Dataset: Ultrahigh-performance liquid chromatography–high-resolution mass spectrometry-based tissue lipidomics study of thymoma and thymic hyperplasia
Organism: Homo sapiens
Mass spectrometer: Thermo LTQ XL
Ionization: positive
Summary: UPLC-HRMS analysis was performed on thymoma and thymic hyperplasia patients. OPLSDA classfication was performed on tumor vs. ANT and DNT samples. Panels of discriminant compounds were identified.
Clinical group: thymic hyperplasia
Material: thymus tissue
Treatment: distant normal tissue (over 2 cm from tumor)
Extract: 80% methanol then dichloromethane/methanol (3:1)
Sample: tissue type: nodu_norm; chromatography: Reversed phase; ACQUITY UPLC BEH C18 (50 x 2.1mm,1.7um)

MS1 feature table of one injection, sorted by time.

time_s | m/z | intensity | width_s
306 | 384.360 | 2.0e4 | 42
306 | 384.334 | 1.8e4 | 13
306 | 386.359 | 4.3e3 | 15
306 | 678.694 | 3.9e3 | 5
306 | 137.071 | 3.6e3 | 66
306 | 176.107 | 3.6e3 | 20
307 | 730.537 | 3.4e4 | 11
307 | 384.371 | 1.2e4 | 8
307 | 268.076 | 6.2e3 | 23
307 | 379.354 | 6.1e3 | 5
307 | 435.326 | 5.3e3 | 14
307 | 384.313 | 4.8e3 | 21
307 | 384.379 | 4.8e3 | 7
307 | 407.339 | 4.0e3 | 19
307 | 856.584 | 3.4e3 | 11
308 | 311.014 | 3.9e4 | 17
308 | 355.368 | 2.3e4 | 10
308 | 767.686 | 1.9e4 | 14
308 | 105.042 | 1.6e4 | 7
308 | 384.364 | 1.5e4 | 20
308 | 384.324 | 1.1e4 | 12
308 | 259.966 | 1.1e4 | 10
308 | 360.323 | 9.9e3 | 15
308 | 324.217 | 7.9e3 | 17
308 | 789.667 | 7.1e3 | 7
308 | 429.491 | 6.8e3 | 6
308 | 136.061 | 5.8e3 | 59
308 | 966.350 | 5.4e3 | 6
308 | 384.384 | 4.3e3 | 35
308 | 232.050 | 4.0e3 | 23
308 | 229.199 | 3.8e3 | 47
308 | 360.362 | 3.6e3 | 70
308 | 286.927 | 3.6e3 | 19
308 | 872.660 | 3.5e3 | 6
308 | 198.054 | 3.4e3 | 7
308 | 250.972 | 3.3e3 | 25
308 | 330.264 | 3.3e3 | 41
309 | 412.378 | 2.7e4 | 19
309 | 651.565 | 8.9e3 | 14
309 | 213.005 | 6.8e3 | 12
309 | 788.540 | 5.3e3 | 15
309 | 231.971 | 4.3e3 | 17
309 | 404.313 | 4.2e3 | 28
309 | 229.675 | 4.0e3 | 8
309 | 618.469 | 3.9e3 | 12
309 | 286.311 | 3.7e3 | 10
309 | 460.269 | 3.5e3 | 34
309 | 409.017 | 3.4e3 | 14
309 | 144.081 | 3.3e3 | 16
310 | 384.356 | 3.2e4 | 13
310 | 384.336 | 2.1e4 | 26
310 | 356.352 | 1.5e4 | 14
310 | 198.135 | 1.4e4 | 7
310 | 384.330 | 7.1e3 | 15
310 | 721.679 | 6.5e3 | 13
310 | 677.692 | 6.4e3 | 14
310 | 273.494 | 5.8e3 | 21
310 | 429.415 | 5.7e3 | 13
310 | 432.237 | 5.7e3 | 24
310 | 722.684 | 5.3e3 | 10
310 | 406.339 | 5.1e3 | 12
310 | 429.365 | 5.0e3 | 19
310 | 340.357 | 4.4e3 | 14
310 | 703.707 | 4.0e3 | 9
310 | 287.074 | 3.7e3 | 24
310 | 366.373 | 3.3e3 | 14
311 | 431.351 | 3.6e4 | 9
311 | 433.367 | 1.6e4 | 9
311 | 336.326 | 1.6e4 | 14
311 | 768.689 | 1.1e4 | 11
311 | 200.014 | 8.9e3 | 14
311 | 384.372 | 7.7e3 | 46
311 | 116.107 | 6.6e3 | 9
311 | 383.335 | 5.2e3 | 26
311 | 788.520 | 4.7e3 | 13
311 | 790.670 | 4.4e3 | 18
311 | 380.316 | 4.3e3 | 16
311 | 286.238 | 3.8e3 | 34
311 | 224.956 | 3.6e3 | 8
311 | 361.326 | 3.6e3 | 9
311 | 349.093 | 3.3e3 | 7
312 | 434.323 | 1.4e4 | 30
312 | 476.408 | 6.1e3 | 12
312 | 429.496 | 5.7e3 | 16
312 | 267.983 | 5.1e3 | 20
312 | 387.356 | 4.9e3 | 9
312 | 384.378 | 4.8e3 | 51
312 | 413.381 | 4.7e3 | 17
312 | 361.244 | 4.4e3 | 79
312 | 652.569 | 4.0e3 | 29
312 | 677.589 | 3.7e3 | 6
312 | 127.123 | 3.4e3 | 27
312 | 429.385 | 3.3e3 | 16
312 | 241.593 | 3.3e3 | 8
313 | 438.346 | 2.5e4 | 8
313 | 200.010 | 9.8e3 | 28
313 | 488.393 | 6.7e3 | 20
313 | 415.356 | 5.6e3 | 8
313 | 296.186 | 4.2e3 | 8
313 | 434.359 | 3.6e3 | 16
313 | 467.300 | 3.6e3 | 11
314 | 338.328 | 1.0e4 | 16
314 | 454.319 | 7.3e3 | 7
314 | 201.008 | 6.2e3 | 12
314 | 677.581 | 5.1e3 | 35
314 | 385.363 | 4.8e3 | 30
314 | 471.415 | 4.7e3 | 30
315 | 584.560 | 2.4e4 | 9
315 | 338.331 | 1.3e4 | 11
315 | 547.490 | 1.0e4 | 39
315 | 131.118 | 5.1e3 | 11
315 | 625.550 | 3.5e3 | 33
316 | 338.335 | 6.9e3 | 22
317 | 272.222 | 4.5e3 | 73
317 | 188.128 | 4.0e3 | 7
317 | 453.387 | 3.8e3 | 86
318 | 384.317 | 4.1e3 | 27
318 | 284.332 | 3.7e3 | 23
319 | 750.561 | 2.7e4 | 33
319 | 221.060 | 1.6e4 | 79
319 | 193.974 | 7.9e3 | 26
319 | 161.107 | 5.3e3 | 27
319 | 800.037 | 4.8e3 | 4
319 | 490.533 | 4.4e3 | 19
319 | 720.552 | 4.2e3 | 25
319 | 892.273 | 4.0e3 | 42
319 | 152.947 | 3.9e3 | 62
319 | 645.428 | 3.6e3 | 11
319 | 921.623 | 3.3e3 | 16
320 | 876.557 | 9.0e3 | 10
320 | 766.556 | 6.9e3 | 34
320 | 429.503 | 5.4e3 | 9
320 | 300.202 | 3.3e3 | 130
321 | 284.295 | 3.8e3 | 33
321 | 139.123 | 3.3e3 | 13
322 | 689.558 | 2.4e4 | 12
322 | 662.499 | 5.8e3 | 42
322 | 803.867 | 3.8e3 | 7
323 | 849.873 | 3.0e4 | 8
323 | 370.355 | 2.0e4 | 27
323 | 200.007 | 7.8e3 | 10
323 | 223.149 | 6.9e3 | 33
323 | 174.113 | 4.7e3 | 6
323 | 383.399 | 3.8e3 | 26
323 | 294.982 | 3.6e3 | 35
323 | 856.809 | 3.5e3 | 7
323 | 804.870 | 3.4e3 | 8
324 | 239.147 | 5.1e3 | 32
324 | 800.026 | 4.5e3 | 31
324 | 790.559 | 4.2e3 | 29
325 | 466.547 | 1.3e4 | 9
325 | 466.515 | 6.5e3 | 8
325 | 168.123 | 5.4e3 | 15
325 | 424.300 | 4.1e3 | 27
325 | 172.097 | 3.8e3 | 53
326 | 450.297 | 5.1e3 | 37
327 | 751.564 | 1.3e4 | 40
327 | 902.572 | 6.8e3 | 11
327 | 719.628 | 6.7e3 | 40
327 | 429.495 | 5.7e3 | 10
327 | 966.362 | 4.4e3 | 10
327 | 151.097 | 4.3e3 | 13
327 | 331.340 | 4.3e3 | 41
327 | 384.307 | 4.2e3 | 7
327 | 780.633 | 3.8e3 | 11
327 | 338.319 | 3.3e3 | 7
328 | 200.012 | 7.3e3 | 10
329 | 352.321 | 3.7e3 | 11
330 | 546.487 | 3.0e4 | 40
330 | 696.473 | 6.9e3 | 9
330 | 745.564 | 4.8e3 | 8
330 | 785.579 | 4.4e3 | 10
330 | 720.631 | 4.0e3 | 27
331 | 757.556 | 3.7e4 | 13
331 | 198.135 | 1.2e4 | 26
331 | 339.336 | 4.4e3 | 12
331 | 384.385 | 3.7e3 | 56
331 | 365.069 | 3.4e3 | 9
331 | 127.086 | 3.4e3 | 18
332 | 724.504 | 6.2e3 | 7
332 | 764.557 | 5.6e3 | 7
332 | 171.067 | 4.6e3 | 30
332 | 623.384 | 3.3e3 | 7
333 | 784.574 | 1.7e4 | 11
333 | 279.094 | 4.4e3 | 8
333 | 105.069 | 3.9e3 | 32
333 | 730.547 | 3.6e3 | 7
333 | 265.196 | 3.3e3 | 45
334 | 384.337 | 1.6e4 | 21
334 | 832.583 | 1.0e4 | 9
334 | 744.560 | 8.9e3 | 27
334 | 764.520 | 7.7e3 | 10
334 | 386.377 | 7.5e3 | 26
334 | 437.344 | 4.6e3 | 39
334 | 161.071 | 4.5e3 | 10
334 | 176.107 | 4.2e3 | 27
334 | 200.004 | 3.7e3 | 11
334 | 406.339 | 3.6e3 | 19
334 | 718.538 | 3.5e3 | 17
334 | 393.290 | 3.3e3 | 24
